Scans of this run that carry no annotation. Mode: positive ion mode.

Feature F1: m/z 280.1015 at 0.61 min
# strong
84.0429, 104.0526, 130.0515, 133.0312, 136.0758, 150.0595, 216.0693, 237.1294, 262.1025
# weak
95.0842, 102.9740, 114.0468, 120.0773, 127.0397, 127.9038, 134.0607, 134.9946, 146.0385, 155.0352, 163.0160, 168.0559, 180.0600, 192.0564, 195.0798, 200.9967, 217.0206, 217.0619, 235.9608

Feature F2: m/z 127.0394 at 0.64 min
# strong
84.9593, 125.0267, 127.0384
# weak
97.9901, 112.0152, 114.0465, 115.0311, 124.0385

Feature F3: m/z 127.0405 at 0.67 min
# strong
84.9587, 102.9727, 127.0389
# weak
83.0680, 84.9367, 85.9617, 99.0450, 100.0266, 110.0262, 113.0373, 114.0415, 120.9776

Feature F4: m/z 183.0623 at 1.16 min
# strong
97.9678, 113.9625, 131.9757, 137.0623, 138.0649, 141.9522, 159.9673, 163.0651, 165.0538, 177.9799
# weak
99.9776, 115.9832, 123.0406, 129.0553, 137.0254, 142.9849, 149.9836, 155.9745, 164.8149, 165.1210, 178.9957, 179.9643

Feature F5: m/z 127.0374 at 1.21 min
# strong
84.9599, 102.9682, 127.0388
# weak
86.9540, 99.0398, 110.0567, 110.9761, 111.9944

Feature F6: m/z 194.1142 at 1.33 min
# strong
82.9323, 108.9593, 120.0810, 122.0620, 135.0449, 148.0890, 149.0613, 150.0299, 161.0310, 164.9816, 172.9498, 176.9476, 177.0164, 190.9588

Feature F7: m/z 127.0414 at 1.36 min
# strong
84.9586, 102.9701, 111.9956, 127.0385
# weak
82.0641, 99.0037, 99.0358, 102.0919, 120.9790, 122.0234

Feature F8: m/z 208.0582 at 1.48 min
# strong
162.0562, 163.0585, 190.0539
# weak
97.9899, 98.0623, 116.0492, 148.0180, 156.9681, 162.0081, 177.0177, 178.1643, 183.0236, 184.9696, 185.0204, 191.1060, 203.0221, 204.0702, 204.9785

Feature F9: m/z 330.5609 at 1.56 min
# strong
162.0549, 163.0603, 190.0504, 208.0590, 264.0194, 282.0259
# weak
148.0399, 149.0609, 183.0284, 184.0041, 194.0280, 208.0347, 210.0388, 218.0172, 220.0258, 228.0539, 236.0240, 238.0146, 238.0426, 254.0347, 265.0288, 270.0176, 279.0217, 300.0411, 301.0353, 303.0439, 310.0183, 320.0342

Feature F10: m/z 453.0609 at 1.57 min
# strong
162.0563, 190.0483, 192.0352, 202.0184, 208.0338, 208.0614, 238.0424, 246.0119, 256.0478, 264.0168, 273.0195, 282.0276, 283.0331, 300.0393, 314.6712, 368.0532, 436.2269, 453.0674
# weak
140.0505, 175.9716, 203.0145, 254.0315, 255.0393, 275.0173, 359.7628, 409.1006, 439.0148, 446.0754

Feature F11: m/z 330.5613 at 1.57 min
# strong
162.0549, 190.0507, 192.0354, 202.0208, 208.0626, 220.0308, 228.0536, 254.0367, 256.0510, 282.0301, 300.0383
# weak
91.0539, 119.0002, 126.0890, 134.0650, 148.0398, 164.0695, 193.0429, 208.0295, 208.1036, 210.0482, 236.0378, 238.0383, 253.8266, 264.0180, 284.0263, 286.0144, 296.8698

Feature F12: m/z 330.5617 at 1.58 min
# strong
162.0547, 163.0603, 190.0521, 208.0628, 238.0368, 256.0478, 282.0284
# weak
142.0116, 149.0600, 162.0222, 188.1038, 192.0335, 202.0232, 208.0196, 210.0442, 218.0251, 220.0302, 228.0546, 236.0305, 246.0061, 254.0361, 264.0282, 273.1528, 283.0216, 300.0402, 301.0522, 305.0312, 310.0220

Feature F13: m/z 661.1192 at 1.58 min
# strong
208.0629, 238.0385, 264.0180, 282.0280, 300.0381, 453.0632, 454.0589, 471.0738
# weak
202.0150, 208.0199, 210.0443, 211.0491, 246.0070, 247.9364, 252.0291, 254.0317, 256.0440, 273.0170, 359.0384, 368.0500, 439.0837, 452.2984, 455.0602, 459.0653, 471.0046, 472.0169, 472.0743, 473.0735

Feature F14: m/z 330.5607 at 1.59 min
# strong
162.0550, 163.0564, 190.0516, 208.0627, 220.0294, 236.0383, 238.0374, 254.0350, 256.0511, 264.0178, 282.0309, 300.0375
# weak
116.0535, 144.0454, 149.0599, 191.0597, 202.0188, 209.0681, 210.0455, 218.0143, 228.0140, 228.0562, 230.0459, 265.0157, 273.0208, 283.0268, 301.0607, 305.0396

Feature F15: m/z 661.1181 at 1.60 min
# strong
162.0533, 208.0604, 238.0368, 264.0181, 273.0244, 282.0280, 300.0368, 453.0620, 454.0662, 471.0730
# weak
146.0622, 174.0183, 184.0105, 202.0191, 220.0286, 228.0585, 246.0031, 254.0380, 256.0466, 283.0318, 302.0349, 359.0422, 452.9997, 455.0609, 459.0750, 464.0211, 472.0775, 509.0170

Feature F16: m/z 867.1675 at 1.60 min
# strong
202.0185, 246.0069, 264.0200, 282.0284, 283.0316, 453.0617, 454.0655, 471.0756, 660.1116, 661.1081
# weak
162.0544, 174.0252, 192.0353, 211.0484, 218.0157, 254.0356, 256.0520, 265.0258, 300.0298, 448.0211, 453.0160, 455.0589, 456.0828, 472.0678, 517.3791, 695.3760, 698.0581, 698.5676

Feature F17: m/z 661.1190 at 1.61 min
# strong
208.0615, 264.0201, 282.0296, 453.0617, 454.0598, 471.0717
# weak
162.0531, 185.0168, 190.0495, 191.0578, 200.0000, 210.0453, 220.0282, 236.0194, 238.0382, 246.0081, 252.0298, 256.0504, 283.0339, 300.0423, 446.0676, 455.0645, 455.5591, 456.0444, 472.0725, 473.0832, 494.0873, 509.0123

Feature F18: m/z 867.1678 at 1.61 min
# strong
264.0216, 282.0286, 453.0616, 454.0694, 471.0694, 660.1151
# weak
127.8499, 190.0466, 198.2388, 202.0113, 220.0345, 221.0329, 246.0061, 247.0106, 256.0508, 281.9064, 283.0298, 300.0375, 305.0409, 456.0543, 457.0557, 470.9829, 472.0775, 494.0770, 578.9622, 611.0607, 661.1122, 662.1075

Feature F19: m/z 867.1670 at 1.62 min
# strong
264.0190, 282.0280, 453.0602, 454.0597, 471.0703, 472.0739, 660.1161, 661.1136
# weak
202.0183, 208.0606, 210.0508, 220.0299, 236.0332, 238.0349, 246.0081, 283.0322, 300.0381, 305.0475, 446.0603, 455.0710, 473.0768, 475.0644, 475.3427, 559.5731, 580.7032, 653.0626, 662.1266, 664.1113

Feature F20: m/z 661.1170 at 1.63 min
# strong
162.0542, 202.0146, 208.0613, 264.0164, 282.0278, 300.0366, 452.9792, 453.0618, 454.0631, 471.0714, 472.0753
# weak
190.0505, 192.0330, 220.0282, 238.0355, 246.0074, 254.0343, 256.0466, 273.0200, 284.0313, 359.0381, 368.0403, 446.0838, 455.0620, 456.0682, 457.0467, 483.0271, 630.6730

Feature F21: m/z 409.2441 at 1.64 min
# strong
208.0663, 215.1391, 282.0269, 312.1936, 350.0642, 409.2410
# weak
106.8920, 126.0600, 129.0520, 162.0480, 172.9968, 177.0078, 189.0689, 195.1041, 208.0069, 213.1286, 221.0317, 230.0484, 236.0214, 241.9953, 256.0475, 273.0253, 283.0300, 317.2207, 321.0285, 358.0372, 374.4355, 401.7158

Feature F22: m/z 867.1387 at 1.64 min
# strong
264.0152, 282.0265, 453.0591, 454.0608, 471.0730, 472.0770, 660.1080
# weak
184.0060, 192.0318, 265.0162, 301.0343, 453.0075, 466.6619, 471.0376, 517.0214, 527.0398, 543.9800, 552.0925, 616.4489, 651.5490, 660.0474, 661.1062, 661.5520, 662.0990, 672.9884, 674.0345, 709.6460, 748.9425

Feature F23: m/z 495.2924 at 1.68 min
# strong
259.1930, 264.0185, 352.0092, 361.1626, 380.9141, 413.0353, 415.0381, 425.1977, 436.0355, 463.1406, 466.2634, 470.0139, 492.2510, 493.2764, 495.2973
# weak
146.0639, 218.0639, 220.0278, 230.2067, 282.1581, 283.0377, 284.9973, 309.0392, 349.1398, 352.0547, 375.2969, 381.1533, 450.3464

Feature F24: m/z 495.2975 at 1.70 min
# strong
119.0781, 133.0993, 144.0606, 155.1214, 322.1473, 331.2111, 381.1793, 409.8768, 472.9598, 493.2862, 495.2946
# weak
74.9302, 104.1108, 113.0719, 127.0071, 129.1421, 187.1083, 198.1599, 213.1263, 216.9120, 221.0369, 226.2655, 249.0781, 279.1384, 423.4801, 436.9173, 450.9730, 477.2022

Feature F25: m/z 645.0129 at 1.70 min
# strong
253.0730, 307.1075, 329.9914, 386.7670, 390.9199, 398.3714, 403.9081, 425.3848, 428.9234, 433.5244, 464.9458, 466.0384, 481.9330, 484.1119, 532.0157, 533.3680, 548.0345, 558.5783, 564.3056, 565.9432, 585.2350, 616.3956

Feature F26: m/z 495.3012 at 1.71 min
# strong
155.1196, 493.2808, 495.2960
# weak
129.1364, 147.0460, 169.1348, 171.1490, 194.0668, 208.0470, 213.1226, 251.0747, 253.0756, 254.9364, 276.9385, 304.0580, 332.9888, 344.0369, 361.2505, 376.9077, 380.3149, 383.9480, 421.2194, 430.8435, 447.2321, 451.7601, 466.2685, 468.1651, 493.2379

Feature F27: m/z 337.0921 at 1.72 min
# strong
109.0293, 127.0769, 130.0661, 158.0429, 170.0970, 208.0312, 220.1304, 222.0221, 227.1010, 229.9296, 236.0227, 250.0017, 256.0482, 258.0325, 260.1162, 265.1532, 267.0746, 275.0918, 278.9471, 303.9188, 304.9069, 314.9700, 315.9678, 318.1869, 332.2119, 333.1180, 333.2128, 335.2242

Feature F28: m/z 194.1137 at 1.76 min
# strong
135.0435, 194.1162
# weak
74.9280, 105.0334, 129.0246, 133.0822, 136.0552, 141.9826, 150.9346, 154.9401, 160.9795, 175.0517, 178.9884, 192.0217

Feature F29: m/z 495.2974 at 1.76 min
# strong
100.0753, 129.1370, 155.1193, 333.0756, 406.4078, 495.2942
# weak
86.0961, 130.0624, 133.0639, 161.0596, 169.1324, 170.9520, 184.0008, 208.0545, 224.0711, 272.8923, 309.0842, 311.1036, 322.1496, 339.2152, 360.2108, 360.3347, 387.0712, 413.0066, 431.0619, 434.4650, 493.2773, 493.3234

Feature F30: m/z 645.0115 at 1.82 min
# strong
198.0907, 210.8881, 246.1206, 263.0283, 304.3766, 387.0778, 413.2394, 432.6779, 438.1837, 456.3958, 472.5124, 476.3094, 480.5334, 480.9816, 488.8506, 496.4029, 512.3666, 516.9767, 539.1068, 542.7100, 543.8981, 589.1751, 591.1436, 600.0844, 620.4483, 622.0399, 628.2664, 645.0173

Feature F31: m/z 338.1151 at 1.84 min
# strong
84.0817, 122.0765, 168.9483, 174.0508, 192.0595, 215.1380, 216.9787, 231.9872, 236.0895, 245.9535, 251.1141, 254.9185, 263.1421, 316.0395, 326.3767, 330.1768, 332.8716, 334.1490, 336.2057

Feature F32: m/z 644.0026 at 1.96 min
# strong
150.0817, 221.9417, 260.0900, 263.1227, 338.7612, 352.0228, 398.1083, 414.1044, 416.0047, 433.0856, 442.1905, 446.7101, 476.5543, 476.9661, 492.4251, 519.9537, 530.7007, 532.4416, 537.0923, 542.0823, 544.7218, 548.2133, 548.6716, 563.9324, 600.9711, 602.0153, 622.0377, 623.5675

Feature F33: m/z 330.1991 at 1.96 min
# strong
86.0961, 98.0462, 126.0546, 137.1012, 139.0389, 148.0850, 149.0596, 156.0764, 166.1308, 167.0545, 183.0608, 183.1486, 201.0045, 211.1449, 225.1327, 232.1364, 257.1026, 265.1282, 274.1583, 276.1700, 280.9541, 285.0332, 294.9703, 298.0151, 310.1535, 312.1960, 316.2006, 317.0249

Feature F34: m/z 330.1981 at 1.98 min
# strong
86.0952, 87.1010, 110.0728, 120.0838, 126.0539, 143.1173, 149.0584, 156.0797, 157.0842, 169.1318, 183.1460, 190.0307, 190.9727, 208.9727, 211.1443, 212.1565, 215.0780, 225.1241, 255.1571, 265.1219, 274.1287, 274.1612, 279.8804, 281.0048, 285.0876, 312.1895, 328.1539, 330.1938

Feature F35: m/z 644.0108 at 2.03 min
# strong
207.0960, 266.1093, 322.0572, 364.8960, 379.2145, 407.4832, 449.5108, 454.4400, 499.0841, 515.9597, 536.2455, 558.0284, 574.6691, 644.0078
# weak
215.1530, 308.9150, 330.1834, 368.7163, 369.3883, 425.8675, 494.0833, 502.7511, 506.3311, 506.8636, 516.0841, 535.6573, 576.3650, 590.0595

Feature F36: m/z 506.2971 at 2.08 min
# strong
179.0372, 215.1442, 292.0331, 298.9415, 312.1902, 313.1945, 335.0575, 409.2448, 445.1573, 494.5960, 503.2271, 504.2744, 506.2954
# weak
140.0629, 157.0707, 158.9712, 190.0199, 287.1351, 295.0903, 351.9194, 366.9634, 372.9953, 393.7934, 410.2428, 413.1064, 454.5392, 461.1342, 466.0655

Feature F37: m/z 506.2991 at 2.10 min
# strong
135.0566, 195.1119, 215.1396, 312.1939, 339.2253, 409.2449, 423.9422, 471.9541, 506.2955
# weak
126.0430, 128.0719, 157.0694, 158.9651, 225.1087, 261.1383, 275.1174, 289.0977, 312.1583, 326.7846, 366.0554, 376.8889, 377.0454, 401.0109, 408.9492, 411.1061, 438.4581, 453.5137, 499.2285

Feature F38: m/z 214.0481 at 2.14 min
# strong
113.0246, 169.0200, 214.0451
# weak
84.9576, 125.9818, 143.9968, 174.9905, 177.0028, 178.0473, 183.9139, 198.1161, 202.9990

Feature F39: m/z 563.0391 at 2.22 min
# strong
293.0143, 294.0190, 295.0130, 311.0244
# weak
108.0425, 178.1288, 204.0668, 207.0668, 230.0923, 244.1416, 271.0327, 273.0273, 291.9443, 292.3643, 293.9904, 352.0229, 355.0459, 363.0093, 392.9901, 417.0598, 425.1203, 429.1962, 447.5353, 473.2509, 486.7436, 489.5874, 559.7626, 561.1298

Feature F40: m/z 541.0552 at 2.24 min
# strong
156.0101, 271.0318, 272.0391
# weak
108.0439, 155.9840, 157.0148, 158.0106, 159.0153, 177.0952, 184.0739, 220.1528, 256.1828, 261.0237, 267.1179, 273.0312, 306.3176, 313.1418, 326.9952, 344.9791, 363.0042, 377.1725, 388.8496, 409.0625, 428.0089, 442.4870, 466.4975, 468.9414, 479.3562

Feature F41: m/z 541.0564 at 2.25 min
# strong
156.0121, 157.0122, 271.0323
# weak
92.0524, 108.0444, 140.0673, 145.1233, 158.0071, 205.0423, 228.1345, 248.9167, 272.0302, 286.9315, 288.9746, 346.9940, 348.9602, 359.0667, 380.3936, 408.0973, 415.9380, 419.6648, 421.0310, 422.1498, 463.5021, 492.0789, 497.1780, 500.4842, 527.3680

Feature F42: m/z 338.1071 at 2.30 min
# strong
124.0159, 136.0763, 137.0643, 142.0588, 148.0463, 162.0062, 169.0934, 176.0574, 207.0279, 209.0560, 210.1139, 216.8524, 221.0902, 223.0653, 239.0420, 256.8923, 258.0097, 258.0685, 265.0880, 277.1047, 280.1569, 285.1104, 297.0676, 303.0336, 321.6579, 328.1745, 331.2247, 338.1121

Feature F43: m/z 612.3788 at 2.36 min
# strong
118.0868, 350.0788, 495.2967, 496.2969
# weak
119.0910, 142.1032, 230.1475, 233.9400, 240.0495, 249.0536, 251.1439, 253.0824, 305.0313, 316.8817, 318.0792, 375.0179, 391.1888, 430.8615, 445.1953, 449.1821, 451.2025, 478.0831, 507.1757, 523.0336, 525.2960, 552.9202, 594.1772, 609.3359

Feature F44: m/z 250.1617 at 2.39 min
# strong
76.0204, 80.0576, 113.1159, 117.9789, 119.0484, 129.1385, 130.1420, 131.0500, 132.0533, 155.1216, 158.9976, 173.0186, 188.1034, 192.1274, 203.2258, 206.1232, 210.0665, 225.0913, 226.0556, 226.0927, 227.0995, 229.2014, 230.2068, 240.0217, 240.1437, 241.0388, 241.8111, 248.1492

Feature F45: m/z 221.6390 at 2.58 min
# strong
107.0487, 108.0550, 206.1207
# weak
95.0384, 99.0923, 106.0403, 112.0091, 121.0635, 130.0659, 137.1379, 148.1131, 149.0567, 163.0064, 177.0632, 190.1232, 199.9818, 207.1193

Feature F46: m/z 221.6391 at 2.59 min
# strong
107.0484, 206.1147
# weak
106.9977, 107.0264, 108.0529, 125.0633, 148.1703, 149.0608, 152.9516, 165.0557, 176.8878, 185.0790, 188.0692, 199.9651, 204.0477, 207.1169, 220.0988

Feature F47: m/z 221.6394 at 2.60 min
# strong
107.0490, 121.0655, 206.1165, 220.1028
# weak
84.0768, 91.0429, 100.0765, 108.0512, 109.1021, 110.1220, 120.0841, 139.0943, 148.1154, 149.0629, 152.0840, 153.9548, 156.0815, 158.0447, 160.9215, 171.1573, 174.0893, 195.0487, 197.1315, 205.1354, 207.1224, 209.0831, 219.0714

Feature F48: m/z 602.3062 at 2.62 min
# strong
147.0451, 180.1030, 198.1150, 206.1183, 216.1261, 234.1369, 277.1934, 300.1883, 440.2496, 548.2646, 550.3079, 599.9396, 600.3244, 602.3048
# weak
126.0551, 275.1759, 277.1625, 323.1663, 366.2696, 402.2416, 420.2498, 439.2116, 472.3958, 511.7424, 530.2797, 534.2866, 544.7400, 583.3089

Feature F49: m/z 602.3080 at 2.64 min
# strong
119.0501, 147.0422, 198.1098, 206.1191, 207.1218, 216.1208, 234.1308, 275.1703, 277.1864, 294.2163, 335.0300, 372.2282, 420.2400, 421.2079, 425.2506, 456.2680, 457.2602, 584.2927, 600.3390, 602.3059
# weak
120.0582, 359.0142, 423.2252, 518.2707, 519.2676, 522.8792, 535.2299, 549.2740

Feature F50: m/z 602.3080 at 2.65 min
# strong
147.0421, 150.0938, 198.1108, 206.1192, 275.1724, 277.1929, 278.1932, 518.2678, 599.3019, 600.3259, 602.3051
# weak
112.1156, 180.1045, 207.1202, 245.1297, 274.1172, 278.0295, 325.1792, 338.0558, 372.2350, 378.1068, 402.2352, 420.2630, 432.0755, 437.2351, 451.9437, 500.0115, 568.7438

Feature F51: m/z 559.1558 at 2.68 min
# strong
118.0857, 162.0539, 163.0606, 190.0491, 208.0599, 352.1017, 353.1075, 392.2654
# weak
89.0428, 127.0398, 151.0399, 188.1258, 196.9508, 234.7450, 242.1193, 247.0514, 327.0049, 337.1103, 346.0187, 415.1667, 440.2539, 447.0537, 461.9406, 462.2330, 521.2747, 540.4175, 542.1433, 556.3096

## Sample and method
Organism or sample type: Homo sapiens
MS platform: impact
Clinical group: healthy
Method: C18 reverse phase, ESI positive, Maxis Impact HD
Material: feces
Extract: ethanol-water (9:1)
Time: day 24
Data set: Malawi Legume Study
Repository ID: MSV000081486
